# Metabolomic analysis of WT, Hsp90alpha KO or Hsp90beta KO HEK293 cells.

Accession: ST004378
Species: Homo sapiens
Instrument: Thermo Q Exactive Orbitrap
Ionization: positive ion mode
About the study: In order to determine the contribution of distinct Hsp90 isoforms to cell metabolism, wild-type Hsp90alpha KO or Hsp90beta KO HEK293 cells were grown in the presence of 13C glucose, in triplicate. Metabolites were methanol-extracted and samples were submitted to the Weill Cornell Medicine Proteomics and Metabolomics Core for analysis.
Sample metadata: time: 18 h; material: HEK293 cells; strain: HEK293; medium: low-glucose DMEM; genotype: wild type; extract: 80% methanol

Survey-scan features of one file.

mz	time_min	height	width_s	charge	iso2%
206.055	19.41	2.3e5	6	-	-
114.066	19.41	2.3e5	6	-	-
200.023	19.41	2.2e5	6	1	-
212.043	19.41	1.8e5	6	1	-
180.978	19.41	1.7e5	6	-	-
147.113	19.41	1.6e5	7	1	-
124.024	19.41	1.6e5	6	1	28
218.984	19.41	1.6e5	6	-	-
142.035	19.41	1.3e5	6	1	17
186.995	19.41	1.3e5	7	-	-
202.180	19.41	1.3e5	4	-	-
120.066	19.41	1.0e5	4	-	-
164.930	19.41	9.9e4	4	-	-
171.113	19.41	9.6e4	6	1	-
158.996	19.41	9.2e4	6	-	-
98.975	19.41	8.9e4	6	-	-
104.071	19.41	8.4e4	6	-	-
237.979	19.41	8.4e4	6	-	-
142.976	19.41	8.3e4	6	-	-
177.958	19.41	8.3e4	6	-	-
223.075	19.41	8.1e4	6	-	-
188.176	19.41	7.5e4	6	-	-
170.042	19.41	7.4e4	4	-	-
234.077	19.41	7.2e4	7	-	-
225.072	19.41	7.2e4	6	1	13
130.086	19.41	6.9e4	6	-	-
111.092	19.41	6.9e4	4	-	-
262.907	19.41	6.9e4	4	-	-
194.085	19.41	6.4e4	6	-	-
166.052	19.41	5.7e4	6	-	-
203.053	19.41	5.6e4	4	-	-
240.925	19.41	5.5e4	4	-	-
344.059	19.41	5.4e4	6	-	-
169.145	19.41	5.3e4	4	-	-
263.028	19.41	5.2e4	6	-	-
103.087	19.41	5.2e4	6	-	-
195.968	19.41	5.1e4	4	-	-
227.925	19.41	5.0e4	4	-	-
168.025	19.41	4.9e4	7	-	-
169.095	19.41	4.8e4	4	-	-
